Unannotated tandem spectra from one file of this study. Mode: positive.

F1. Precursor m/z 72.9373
over 40%: m/z 45.0338, 55.9344, 72.9377
10 to 40%: m/z 43.0184, 70.0643
up to 10%: m/z 41.0378, 44.0499, 45.2263, 46.5917

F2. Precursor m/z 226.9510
over 40%: m/z 90.9763
10 to 40%: m/z 73.0302, 167.0178
up to 10%: m/z 106.9962, 168.9376, 197.0246

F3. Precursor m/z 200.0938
over 40%: m/z 72.9364, 108.0433, 168.8635, 171.0888, 200.0924
10 to 40%: m/z 43.0549, 56.9648, 60.0818, 83.9285, 88.0747, 93.0573, 100.9300, 140.0486, 172.0968

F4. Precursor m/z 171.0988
over 40%: m/z 68.9353, 78.9505, 83.0594, 98.9592
10 to 40%: m/z 69.0679, 93.9657, 96.0568, 112.0732
up to 10%: m/z 68.9810

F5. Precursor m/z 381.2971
over 40%: m/z 381.2985
10 to 40%: m/z 46.0633, 100.1100, 147.0746, 235.9007, 247.1236, 289.1424, 335.2126
up to 10%: m/z 73.0376, 235.1635, 261.8854, 317.0580, 338.2232, 350.2807

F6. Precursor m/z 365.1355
over 40%: m/z 365.1341
10 to 40%: m/z 247.8044, 274.7955
up to 10%: m/z 57.0692, 104.9875, 247.8732, 254.8711, 270.8792, 277.8279, 293.9998, 305.2539, 307.2614, 319.7857

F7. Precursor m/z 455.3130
over 40%: m/z 455.3133
10 to 40%: m/z 209.0260
up to 10%: m/z 165.0510, 170.0783, 189.0435, 217.1541, 263.8555, 306.1423, 320.7855, 329.1633, 353.8186, 364.7907, 410.7932, 438.2939

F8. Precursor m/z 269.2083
over 40%: m/z 57.0709, 73.0402, 269.2066
10 to 40%: m/z 122.0707, 161.0942, 165.9741, 235.8224, 237.0660

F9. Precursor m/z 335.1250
over 40%: m/z 123.1162, 151.0726, 335.1219
10 to 40%: m/z 64.9753, 82.9438, 90.9755, 91.0528, 181.0676, 195.1307, 201.1060, 243.9236, 303.1488
up to 10%: m/z 252.8920, 279.0638

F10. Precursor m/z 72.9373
over 40%: m/z 45.0341, 55.9345, 72.9371
10 to 40%: m/z 43.0177, 44.0131
up to 10%: m/z 41.0374, 44.0483, 45.0592, 45.1786, 45.2251, 55.9548, 56.1397, 70.5968

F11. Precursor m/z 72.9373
over 40%: m/z 45.0341, 55.9347, 72.9369
10 to 40%: m/z 42.0103, 42.0337, 43.0181, 44.0509, 70.0646
up to 10%: m/z 41.0387, 57.0562

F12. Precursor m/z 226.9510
over 40%: m/z 90.9763
10 to 40%: m/z 43.0533, 61.0373, 137.0074, 167.0175
up to 10%: m/z 92.0816, 106.9969, 109.0635, 125.0963

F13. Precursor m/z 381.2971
over 40%: m/z 90.9775, 338.3801, 381.2944
10 to 40%: m/z 83.0841, 95.0882, 123.1172, 147.0769, 158.9621, 334.9803, 348.8912, 349.9857
up to 10%: m/z 215.0935, 242.9334, 250.0842

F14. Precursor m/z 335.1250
over 40%: m/z 335.1245
10 to 40%: m/z 58.0661, 89.0563, 108.0460, 133.0832, 149.0240, 177.0854, 214.9131, 214.9339, 258.2862, 258.9955, 303.3433
up to 10%: m/z 90.9787, 229.7981

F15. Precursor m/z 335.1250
over 40%: m/z 335.1219
10 to 40%: m/z 97.1010, 245.8807, 317.2265
up to 10%: m/z 90.9762, 195.1202, 201.0274, 292.0869, 303.1606, 315.0404

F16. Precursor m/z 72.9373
over 40%: m/z 45.0343, 55.9342, 72.9372
10 to 40%: m/z 41.0385, 43.0176
up to 10%: m/z 44.0139, 46.0649, 46.3105, 57.0581

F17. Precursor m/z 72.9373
over 40%: m/z 44.0496, 45.0335, 55.9342, 72.9368
up to 10%: m/z 42.0345, 43.0174, 58.0193

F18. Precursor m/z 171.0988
over 40%: m/z 46.0658, 84.9602
10 to 40%: m/z 53.9476, 57.0111, 93.9725, 94.8661, 98.9454
up to 10%: m/z 97.9373

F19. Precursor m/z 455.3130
over 40%: m/z 455.3130
10 to 40%: m/z 318.7874, 364.7927
up to 10%: m/z 62.9804, 187.0351, 189.0138, 189.0425, 232.0713, 319.7804, 319.9403, 320.7993, 321.8035, 380.7786, 410.7834

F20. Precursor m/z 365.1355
over 40%: m/z 365.1363
10 to 40%: m/z 234.9273, 262.2090, 287.7826
up to 10%: m/z 88.9741, 127.1126, 151.0957, 193.0836, 220.0404, 241.2309, 284.8629, 296.9563, 307.2068, 319.7867

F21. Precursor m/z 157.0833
over 40%: m/z 52.9481, 55.0541, 57.0670, 84.9384, 96.9378
10 to 40%: m/z 56.9423, 65.9408, 83.9284, 94.9422, 97.1119
up to 10%: m/z 44.0495, 68.0891

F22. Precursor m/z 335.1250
over 40%: m/z 335.1241
10 to 40%: m/z 90.9763, 149.0877, 303.2276, 319.1144
up to 10%: m/z 91.0026, 91.0182, 149.1370, 303.1662, 305.0283

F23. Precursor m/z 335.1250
over 40%: m/z 335.1267
10 to 40%: m/z 153.0632, 201.8065, 289.1313, 303.1120, 304.0772
up to 10%: m/z 242.2452, 279.0639, 289.7075, 303.1846, 303.2209

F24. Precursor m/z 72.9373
over 40%: m/z 43.0188, 44.0500, 45.0342, 55.9344, 72.9368
10 to 40%: m/z 41.0396, 42.0341, 55.0558, 56.0516
up to 10%: m/z 43.0372, 45.1341

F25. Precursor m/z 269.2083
over 40%: m/z 60.0787, 69.0692, 71.0484, 269.2062
10 to 40%: m/z 61.0375, 73.0408, 181.0841, 205.8613, 225.2004

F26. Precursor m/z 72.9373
over 40%: m/z 45.0339, 55.9344, 72.9372
10 to 40%: m/z 43.0183, 45.0539
up to 10%: m/z 44.0492, 46.0644, 57.0328

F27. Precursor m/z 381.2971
over 40%: m/z 381.2940
10 to 40%: m/z 73.0379, 87.9801, 123.1171, 147.0807, 195.0627, 283.1081, 285.2143, 312.2680, 349.1936
up to 10%: m/z 146.9091, 172.8577, 207.0927, 306.8037

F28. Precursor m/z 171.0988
over 40%: m/z 53.9472, 54.9450, 79.9501, 93.0690, 97.9362
10 to 40%: m/z 44.0564, 87.0414, 93.9668, 94.9749, 96.9365, 98.9307
up to 10%: m/z 53.9630, 79.9853

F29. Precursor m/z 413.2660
over 40%: m/z 413.2681
10 to 40%: m/z 55.0544, 64.9785, 189.0187, 278.8080, 301.1405, 337.8407, 353.8176, 367.8016
up to 10%: m/z 184.0746, 192.9645, 271.9040, 293.7978, 305.8179

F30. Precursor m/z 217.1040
over 40%: m/z 43.0179, 55.9332, 80.9470, 154.9422, 156.8659, 157.0808, 217.1044
10 to 40%: m/z 72.9359, 76.9316, 84.9377, 128.9904, 139.8622, 168.8662, 184.8599

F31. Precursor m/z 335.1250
over 40%: m/z 335.1247
10 to 40%: m/z 90.0162, 231.8930, 258.9977
up to 10%: m/z 90.0421, 90.9733, 229.0708, 274.8619, 289.2049, 303.1480

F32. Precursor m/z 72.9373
over 40%: m/z 45.0343, 55.9345, 72.9367
10 to 40%: m/z 41.0380, 43.0179, 43.0536, 44.0129, 44.0495
up to 10%: m/z 42.0347, 45.0631, 46.0652, 57.0549

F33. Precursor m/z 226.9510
over 40%: m/z 90.9763
10 to 40%: m/z 57.0441, 73.0414, 167.0145
up to 10%: m/z 46.9865, 95.0170, 106.9939, 109.0996, 186.0279, 197.0325

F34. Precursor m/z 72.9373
over 40%: m/z 44.0501, 45.0346, 55.9350, 72.9370
10 to 40%: m/z 42.0339, 44.9968, 58.0607
up to 10%: m/z 41.0393, 43.0194, 43.0540, 44.0126, 44.0727, 56.1453, 70.0660

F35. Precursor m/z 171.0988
over 40%: m/z 71.0504, 83.0497, 93.9635, 95.0845, 96.9374, 97.9387, 171.0950
10 to 40%: m/z 43.0169, 53.0008, 80.0572, 138.9067
up to 10%: m/z 94.0026, 140.8914

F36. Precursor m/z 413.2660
over 40%: m/z 413.2657
10 to 40%: m/z 279.8191, 301.1461, 338.8046
up to 10%: m/z 73.0283, 76.0743, 127.9726, 155.0258, 263.0745, 267.1917, 277.8016, 293.7943, 353.8220, 365.8031

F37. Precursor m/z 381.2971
over 40%: m/z 127.0366, 197.1047, 309.1987, 317.2079, 349.1942, 349.2332, 381.2980
10 to 40%: m/z 89.0557, 196.1210, 223.1357, 338.2565
up to 10%: m/z 123.0162, 309.2585, 317.2702

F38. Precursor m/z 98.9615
over 40%: m/z 80.9727
10 to 40%: m/z 70.9413
up to 10%: m/z 53.9369

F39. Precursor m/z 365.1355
over 40%: m/z 365.1345
10 to 40%: m/z 146.9801, 160.9709, 256.9220
up to 10%: m/z 107.0454, 109.0990, 126.0532, 203.1823, 205.0902, 262.2113, 296.9108, 296.9612, 318.0647, 319.2499

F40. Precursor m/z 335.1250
over 40%: m/z 335.1263
10 to 40%: m/z 88.0747, 133.1034, 201.0630
up to 10%: m/z 203.1753, 226.9807, 245.1092, 258.9951, 267.1462, 303.1541

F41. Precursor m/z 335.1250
over 40%: m/z 335.1238
10 to 40%: m/z 257.1220, 258.9943, 289.2879, 303.1904, 326.2744
up to 10%: m/z 91.0541, 151.9406, 201.0951, 267.0607, 279.0565, 288.2261, 289.3578, 291.1919

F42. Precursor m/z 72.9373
over 40%: m/z 44.0501, 45.0340, 72.9370
10 to 40%: m/z 41.0383, 55.9345
up to 10%: m/z 41.3774, 43.0170, 43.0823, 44.2573, 45.0591, 45.0777, 57.0565

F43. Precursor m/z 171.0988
over 40%: m/z 70.9564, 72.9362, 84.9555, 93.9700, 98.9623, 124.9470
10 to 40%: m/z 86.9419, 97.9376, 98.9447, 143.8489
up to 10%: m/z 95.9684, 98.9862, 99.0000, 137.9640

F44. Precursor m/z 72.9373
over 40%: m/z 45.0340, 55.9347, 72.9371
10 to 40%: m/z 41.0395, 71.0660
up to 10%: m/z 43.0178, 46.0640, 57.0329

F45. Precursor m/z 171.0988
over 40%: m/z 53.9472, 55.0547, 94.9729, 96.9366, 97.9335, 137.9655
10 to 40%: m/z 98.9472
up to 10%: m/z 53.9823, 85.0986, 138.0023

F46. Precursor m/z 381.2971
over 40%: m/z 135.1145, 381.2971
10 to 40%: m/z 90.9761, 139.0375, 178.9651, 313.1806, 314.7134, 337.1684
up to 10%: m/z 179.0610, 337.2240, 340.9888

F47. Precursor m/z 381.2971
over 40%: m/z 73.0376, 145.0627, 319.2441, 337.1357, 381.2953
10 to 40%: m/z 64.9748, 250.1071, 340.2023, 361.1780
up to 10%: m/z 307.1981

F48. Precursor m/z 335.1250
over 40%: m/z 205.1176, 335.1259
10 to 40%: m/z 46.0650, 118.0254, 150.8766, 198.9767, 199.2233, 205.0858, 212.8790, 240.8710, 279.0593, 287.1388, 303.2271, 317.2040

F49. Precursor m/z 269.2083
over 40%: m/z 57.0694, 64.9777, 83.0868, 269.2067
10 to 40%: m/z 186.1419, 252.0958
up to 10%: m/z 65.9034

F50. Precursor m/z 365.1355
over 40%: m/z 365.1335
10 to 40%: m/z 262.2155, 300.9058
up to 10%: m/z 105.0339, 121.0597, 203.0474, 252.2665, 262.2737, 265.1323, 307.2716, 307.3362, 322.1723, 333.2386

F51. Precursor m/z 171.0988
over 40%: m/z 81.0454, 139.8846, 169.0772
10 to 40%: m/z 93.0676, 96.9349, 111.9094
up to 10%: m/z 94.9753, 139.9242, 169.1367

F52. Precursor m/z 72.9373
over 40%: m/z 45.0341, 55.9346, 72.9369
10 to 40%: m/z 41.0385, 43.0178, 44.0127
up to 10%: m/z 44.0494, 44.9963, 45.0544, 57.0559

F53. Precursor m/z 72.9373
over 40%: m/z 42.0340, 44.0502, 55.9342, 72.9378
10 to 40%: m/z 41.0387, 44.9972, 45.0339, 57.0570
up to 10%: m/z 42.0099, 43.0176, 45.0710, 58.0401

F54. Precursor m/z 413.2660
over 40%: m/z 413.2618
10 to 40%: m/z 102.0894, 171.0050, 189.0164, 234.8033, 278.8024, 301.1388, 307.8170, 337.8204, 353.8177, 367.7968
up to 10%: m/z 90.9768, 336.8379, 339.8077

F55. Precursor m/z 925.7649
over 40%: m/z 925.7613
10 to 40%: m/z 147.1173
up to 10%: m/z 247.1557, 264.1739, 453.3253, 518.8901, 586.7986, 653.8189, 721.8009, 790.6957, 790.7670, 811.5268, 826.6608, 907.7766

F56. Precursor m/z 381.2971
over 40%: m/z 64.9760, 83.0846, 381.2970
10 to 40%: m/z 73.0389, 90.9743, 139.0345, 247.2354, 349.2321, 363.2292, 363.8076
up to 10%: m/z 83.1046, 147.1134, 267.0885, 278.2037

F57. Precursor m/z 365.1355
over 40%: m/z 365.1333
10 to 40%: m/z 90.9758, 157.0786, 185.0425
up to 10%: m/z 105.0309, 126.0505, 146.9814, 157.1206, 203.0501, 243.0997, 262.2149, 281.2425, 286.9094, 333.2397

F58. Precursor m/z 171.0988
over 40%: m/z 96.9371
10 to 40%: m/z 94.9713, 154.0820
up to 10%: m/z 92.9672, 96.9663

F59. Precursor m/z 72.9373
over 40%: m/z 45.0338, 55.9344, 72.9371
10 to 40%: m/z 41.0389, 58.0409
up to 10%: m/z 43.0171, 44.0490, 44.3432, 45.0708

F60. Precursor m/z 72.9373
over 40%: m/z 44.0497, 45.0335, 55.9338, 72.9368
10 to 40%: m/z 44.0120, 44.9979, 56.0496, 57.0566
up to 10%: m/z 42.0342, 43.0191, 45.2191, 55.0166

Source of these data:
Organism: Homo sapiens
Instrument: 6545 Q-TOF LC/MS
Study: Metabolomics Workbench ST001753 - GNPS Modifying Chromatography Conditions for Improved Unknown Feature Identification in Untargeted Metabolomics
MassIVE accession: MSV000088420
